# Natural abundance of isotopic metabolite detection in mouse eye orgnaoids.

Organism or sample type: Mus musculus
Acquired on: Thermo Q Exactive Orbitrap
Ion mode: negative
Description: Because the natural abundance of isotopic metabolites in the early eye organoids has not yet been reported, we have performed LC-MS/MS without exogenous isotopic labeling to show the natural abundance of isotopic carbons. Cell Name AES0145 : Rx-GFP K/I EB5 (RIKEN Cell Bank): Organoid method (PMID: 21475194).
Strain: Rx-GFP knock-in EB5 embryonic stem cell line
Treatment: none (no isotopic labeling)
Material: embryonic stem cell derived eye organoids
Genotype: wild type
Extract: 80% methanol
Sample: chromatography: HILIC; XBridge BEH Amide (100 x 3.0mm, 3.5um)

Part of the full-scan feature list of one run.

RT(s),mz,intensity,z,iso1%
127,89.113,2.8e5,-,-
127,74.024,2.2e5,-,-
127,89.016,1.9e5,-,-
127,89.033,1.6e5,-,-
127,88.937,1.5e5,-,-
127,77.016,1.3e5,-,-
129,87.028,3.9e4,-,-
130,232.925,4.4e4,-,-
132,106.041,2.7e5,-,-
134,91.051,7.9e5,-,-
134,155.021,3.6e4,-,-
136,265.075,8.0e4,-,-
136,116.045,7.7e4,-,-
136,201.038,4.4e4,-,-
136,116.067,3.9e4,-,-
137,61.020,4.9e5,-,-
137,98.026,3.8e5,-,-
137,96.010,2.6e5,-,-
137,275.108,2.0e5,-,-
137,85.030,8.6e4,-,-
137,86.025,3.9e4,-,-
137,112.047,3.9e4,-,-
139,88.936,1.4e5,-,-
139,122.025,1.3e5,-,-
139,141.012,9.2e4,-,-
139,130.051,9.2e4,-,-
139,124.001,6.4e4,-,-
139,156.998,3.4e4,-,-
141,119.035,4.7e5,1,5
141,92.929,3.7e5,-,-
141,89.047,3.5e5,-,-
141,71.014,3.0e5,-,-
141,108.902,1.3e5,-,-
141,96.923,5.0e4,-,-
141,218.006,3.6e4,-,-
142,94.030,5.8e4,-,-
142,145.098,5.6e4,-,-
142,112.055,3.9e4,-,-
142,129.077,3.8e4,-,-
142,87.021,3.8e4,-,-
144,113.049,7.3e4,-,-
144,220.049,6.8e4,-,-
144,143.035,4.9e4,-,-
144,87.046,4.7e4,-,-
146,221.053,8.3e5,-,-
146,74.025,4.3e5,-,-
146,223.050,2.8e5,-,-
146,154.037,4.5e4,-,-
147,61.020,5.2e5,-,-
147,89.003,2.3e5,-,-
147,66.018,7.0e4,-,-
147,265.141,4.3e4,-,-
147,116.075,4.1e4,-,-
151,89.001,9.2e4,-,-
151,88.937,8.5e4,-,-
151,116.067,4.7e4,-,-
151,144.103,3.4e4,-,-
153,751.084,3.9e4,-,-
154,351.131,1.7e5,1,23
154,719.073,1.6e5,1,54
154,741.057,1.0e5,1,67
154,89.035,9.5e4,-,-
154,677.063,6.3e4,1,53
154,605.734,5.2e4,2,60
154,666.063,3.8e4,-,-
156,783.070,4.7e5,1,59
156,645.053,7.0e4,1,51
156,857.090,6.2e4,1,71
156,793.094,5.6e4,1,68
156,116.068,3.4e4,-,-
158,92.012,5.7e4,-,-
158,116.068,4.5e4,-,-
158,298.943,4.1e4,-,-
159,489.277,2.2e5,1,36
159,804.405,9.6e4,1,42
159,571.261,8.1e4,-,-
159,599.066,4.2e4,-,-
159,191.056,3.4e4,-,-
161,94.926,2.2e5,-,-
161,495.242,7.3e4,-,-
161,110.025,5.8e4,-,-
161,820.399,4.4e4,-,-
161,239.067,4.1e4,-,-
161,102.020,3.9e4,-,-
163,337.151,7.5e5,1,21
163,555.287,1.5e5,1,38
163,669.298,1.3e5,1,44
163,421.227,1.1e5,-,-
163,116.076,5.6e4,-,-
163,130.094,5.2e4,-,-
163,447.071,4.7e4,-,-
163,534.262,3.9e4,-,-
163,143.054,3.6e4,-,-
164,337.205,3.4e5,-,-
164,321.211,3.1e5,1,13
164,319.159,3.1e5,1,19
164,307.195,2.1e5,-,-
164,381.232,1.6e5,1,19
164,323.190,1.2e5,-,-
164,659.368,1.2e5,1,30
